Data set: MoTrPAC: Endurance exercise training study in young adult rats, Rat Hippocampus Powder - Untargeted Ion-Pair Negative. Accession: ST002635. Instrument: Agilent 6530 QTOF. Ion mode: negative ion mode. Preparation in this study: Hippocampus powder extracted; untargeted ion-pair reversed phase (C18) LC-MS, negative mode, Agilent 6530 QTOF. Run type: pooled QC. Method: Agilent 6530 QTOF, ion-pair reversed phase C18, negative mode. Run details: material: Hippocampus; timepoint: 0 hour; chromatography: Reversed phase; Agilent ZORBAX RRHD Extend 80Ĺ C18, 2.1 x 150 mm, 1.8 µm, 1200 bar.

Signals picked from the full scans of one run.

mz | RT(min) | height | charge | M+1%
710.043 | 13.32 | 1.1e3 | - | -
567.027 | 13.32 | 1.0e3 | - | -
800.059 | 13.32 | 9.9e2 | - | -
622.044 | 13.32 | 9.5e2 | - | -
115.920 | 13.32 | 9.2e2 | - | -
834.057 | 13.32 | 9.0e2 | - | -
657.040 | 13.34 | 2.0e3 | 1 | 54
641.041 | 13.34 | 1.5e3 | - | -
1038.027 | 13.34 | 1.3e3 | - | -
931.048 | 13.34 | 1.0e3 | - | -
748.050 | 13.34 | 9.7e2 | - | -
658.024 | 13.34 | 9.3e2 | - | -
815.038 | 13.36 | 1.6e3 | 1 | 76
847.041 | 13.36 | 1.5e3 | - | -
897.037 | 13.36 | 1.3e3 | - | -
879.059 | 13.36 | 1.2e3 | 1 | 67
809.100 | 13.36 | 1.1e3 | - | -
567.020 | 13.36 | 9.3e2 | - | -
789.046 | 13.37 | 1.9e3 | - | -
647.034 | 13.37 | 1.8e3 | 1 | 48
729.045 | 13.37 | 1.7e3 | - | -
703.038 | 13.37 | 1.6e3 | - | -
696.026 | 13.37 | 1.2e3 | - | -
575.026 | 13.37 | 1.0e3 | - | -
700.044 | 13.37 | 9.8e2 | - | -
752.042 | 13.37 | 9.6e2 | - | -
826.044 | 13.37 | 8.9e2 | - | -
798.052 | 13.39 | 1.6e3 | - | -
327.198 | 13.39 | 1.6e3 | - | -
587.018 | 13.39 | 1.6e3 | - | -
867.051 | 13.39 | 1.5e3 | - | -
609.031 | 13.39 | 1.4e3 | - | -
595.035 | 13.39 | 1.4e3 | - | -
736.024 | 13.39 | 1.4e3 | - | -
571.032 | 13.39 | 1.2e3 | - | -
919.061 | 13.39 | 1.2e3 | - | -
636.028 | 13.39 | 1.1e3 | - | -
628.037 | 13.39 | 9.6e2 | - | -
737.044 | 13.41 | 2.0e3 | - | -
695.032 | 13.41 | 1.9e3 | - | -
605.027 | 13.41 | 1.6e3 | - | -
569.024 | 13.41 | 1.2e3 | - | -
728.037 | 13.41 | 1.2e3 | - | -
943.071 | 13.41 | 1.1e3 | - | -
632.033 | 13.41 | 1.0e3 | - | -
702.039 | 13.41 | 1.0e3 | - | -
719.041 | 13.42 | 2.0e3 | - | -
759.034 | 13.42 | 1.8e3 | 1 | 70
891.065 | 13.42 | 1.6e3 | - | -
601.028 | 13.42 | 1.6e3 | - | -
784.044 | 13.42 | 1.5e3 | - | -
893.053 | 13.42 | 1.5e3 | - | -
973.075 | 13.42 | 1.0e3 | - | -
826.062 | 13.42 | 9.2e2 | - | -
824.057 | 13.42 | 8.7e2 | - | -
844.055 | 13.42 | 8.7e2 | - | -
514.284 | 13.44 | 3.2e3 | - | -
803.049 | 13.44 | 2.1e3 | - | -
827.057 | 13.44 | 1.8e3 | - | -
458.240 | 13.44 | 1.8e3 | - | -
653.044 | 13.44 | 1.6e3 | - | -
915.063 | 13.44 | 1.4e3 | - | -
834.046 | 13.44 | 1.4e3 | - | -
913.060 | 13.44 | 1.4e3 | - | -
925.056 | 13.44 | 1.4e3 | - | -
748.041 | 13.44 | 1.2e3 | - | -
937.064 | 13.44 | 1.2e3 | - | -
923.059 | 13.44 | 1.1e3 | - | -
652.034 | 13.44 | 1.1e3 | - | -
561.025 | 13.44 | 1.0e3 | - | -
814.065 | 13.44 | 9.8e2 | - | -
882.062 | 13.44 | 9.6e2 | - | -
614.034 | 13.44 | 9.2e2 | - | -
714.042 | 13.44 | 9.0e2 | - | -
910.085 | 13.44 | 8.7e2 | - | -
555.354 | 13.46 | 2.9e3 | - | -
839.054 | 13.46 | 2.3e3 | - | -
693.034 | 13.46 | 2.2e3 | - | -
799.043 | 13.46 | 2.2e3 | 1 | 56
687.032 | 13.46 | 2.1e3 | - | -
677.035 | 13.46 | 1.9e3 | - | -
695.041 | 13.46 | 1.9e3 | - | -
775.052 | 13.46 | 1.9e3 | - | -
749.052 | 13.46 | 1.8e3 | - | -
831.052 | 13.46 | 1.8e3 | - | -
877.052 | 13.46 | 1.8e3 | - | -
631.031 | 13.46 | 1.7e3 | - | -
649.032 | 13.46 | 1.7e3 | - | -
627.027 | 13.46 | 1.4e3 | - | -
708.043 | 13.46 | 1.4e3 | - | -
599.014 | 13.46 | 1.2e3 | - | -
862.055 | 13.46 | 1.1e3 | - | -
985.026 | 13.46 | 1.0e3 | - | -
390.002 | 13.46 | 9.4e2 | - | -
858.053 | 13.46 | 9.3e2 | - | -
589.018 | 13.46 | 9.3e2 | - | -
900.061 | 13.46 | 9.2e2 | - | -
650.012 | 13.46 | 9.0e2 | - | -
898.087 | 13.46 | 9.0e2 | - | -
729.038 | 13.47 | 2.4e3 | - | -
805.047 | 13.47 | 2.2e3 | - | -
691.038 | 13.47 | 2.2e3 | - | -
711.047 | 13.47 | 2.2e3 | - | -
717.049 | 13.47 | 2.2e3 | 1 | 61
849.053 | 13.47 | 2.1e3 | - | -
689.040 | 13.47 | 2.1e3 | - | -
675.029 | 13.47 | 1.8e3 | - | -
883.060 | 13.47 | 1.7e3 | - | -
643.033 | 13.47 | 1.7e3 | - | -
732.052 | 13.47 | 1.4e3 | - | -
909.060 | 13.47 | 1.4e3 | - | -
933.060 | 13.47 | 1.4e3 | - | -
901.059 | 13.47 | 1.4e3 | - | -
931.070 | 13.47 | 1.2e3 | - | -
670.047 | 13.47 | 1.2e3 | - | -
700.034 | 13.47 | 1.2e3 | - | -
941.064 | 13.47 | 1.1e3 | - | -
951.051 | 13.47 | 1.1e3 | - | -
758.031 | 13.47 | 9.8e2 | - | -
965.059 | 13.47 | 9.0e2 | - | -
735.043 | 13.49 | 2.2e3 | - | -
765.054 | 13.49 | 2.1e3 | - | -
817.044 | 13.49 | 2.0e3 | - | -
661.038 | 13.49 | 1.9e3 | - | -
705.041 | 13.49 | 1.8e3 | - | -
619.026 | 13.49 | 1.8e3 | - | -
833.044 | 13.49 | 1.8e3 | - | -
685.036 | 13.49 | 1.6e3 | - | -
885.060 | 13.49 | 1.6e3 | - | -
774.049 | 13.49 | 1.5e3 | - | -
579.020 | 13.49 | 1.5e3 | - | -
591.029 | 13.49 | 1.4e3 | - | -
698.044 | 13.49 | 1.4e3 | - | -
903.060 | 13.49 | 1.3e3 | - | -
955.064 | 13.49 | 1.2e3 | - | -
648.034 | 13.49 | 9.1e2 | - | -
787.056 | 13.51 | 2.4e3 | - | -
761.045 | 13.51 | 2.2e3 | - | -
701.033 | 13.51 | 2.1e3 | - | -
721.046 | 13.51 | 2.0e3 | 1 | 68
827.044 | 13.51 | 1.9e3 | 1 | 59
633.029 | 13.51 | 1.9e3 | - | -
696.038 | 13.51 | 1.9e3 | - | -
710.041 | 13.51 | 1.6e3 | - | -
469.029 | 13.51 | 1.5e3 | - | -
905.062 | 13.51 | 1.4e3 | - | -
947.069 | 13.51 | 1.3e3 | - | -
607.022 | 13.51 | 1.2e3 | - | -
581.026 | 13.51 | 1.1e3 | - | -
732.038 | 13.51 | 1.1e3 | - | -
115.921 | 13.51 | 1.1e3 | - | -
967.071 | 13.51 | 8.7e2 | - | -
326.122 | 13.52 | 2.9e3 | - | -
241.145 | 13.52 | 2.8e3 | - | -
823.050 | 13.52 | 2.7e3 | - | -
683.036 | 13.52 | 2.5e3 | - | -
795.042 | 13.52 | 2.1e3 | - | -
637.031 | 13.52 | 1.8e3 | - | -
671.030 | 13.52 | 1.7e3 | - | -
1112.900 | 13.52 | 1.6e3 | - | -
834.063 | 13.52 | 1.6e3 | - | -
667.037 | 13.52 | 1.5e3 | - | -
323.149 | 13.52 | 1.3e3 | - | -
949.062 | 13.52 | 1.1e3 | - | -
832.058 | 13.52 | 1.1e3 | - | -
652.046 | 13.52 | 9.1e2 | - | -
767.046 | 13.54 | 2.3e3 | 1 | 63
801.045 | 13.54 | 2.2e3 | - | -
749.040 | 13.54 | 2.0e3 | - | -
727.032 | 13.54 | 2.0e3 | 1 | 73
821.047 | 13.54 | 2.0e3 | - | -
867.058 | 13.54 | 2.0e3 | - | -
679.035 | 13.54 | 1.9e3 | 1 | 43
651.031 | 13.54 | 1.9e3 | - | -
857.051 | 13.54 | 1.8e3 | - | -
857.974 | 13.54 | 1.8e3 | - | -
806.056 | 13.54 | 1.8e3 | - | -
1197.877 | 13.54 | 1.7e3 | - | -
942.949 | 13.54 | 1.7e3 | - | -
1027.921 | 13.54 | 1.6e3 | - | -
411.100 | 13.54 | 1.6e3 | - | -
518.058 | 13.54 | 1.5e3 | - | -
895.058 | 13.54 | 1.4e3 | - | -
748.048 | 13.54 | 1.3e3 | - | -
741.044 | 13.56 | 2.4e3 | - | -
742.042 | 13.56 | 2.0e3 | - | -
743.046 | 13.56 | 1.9e3 | - | -
713.030 | 13.56 | 1.9e3 | - | -
645.028 | 13.56 | 1.8e3 | 1 | 60
603.035 | 13.56 | 1.8e3 | - | -
859.061 | 13.56 | 1.6e3 | - | -
921.059 | 13.56 | 1.4e3 | - | -
648.020 | 13.56 | 1.3e3 | - | -
472.004 | 13.56 | 1.2e3 | - | -
601.020 | 13.56 | 1.2e3 | - | -
662.035 | 13.56 | 1.0e3 | - | -
447.135 | 13.57 | 3.8e3 | - | -
785.046 | 13.57 | 2.5e3 | - | -
681.028 | 13.57 | 2.4e3 | - | -
702.057 | 13.57 | 2.2e3 | - | -
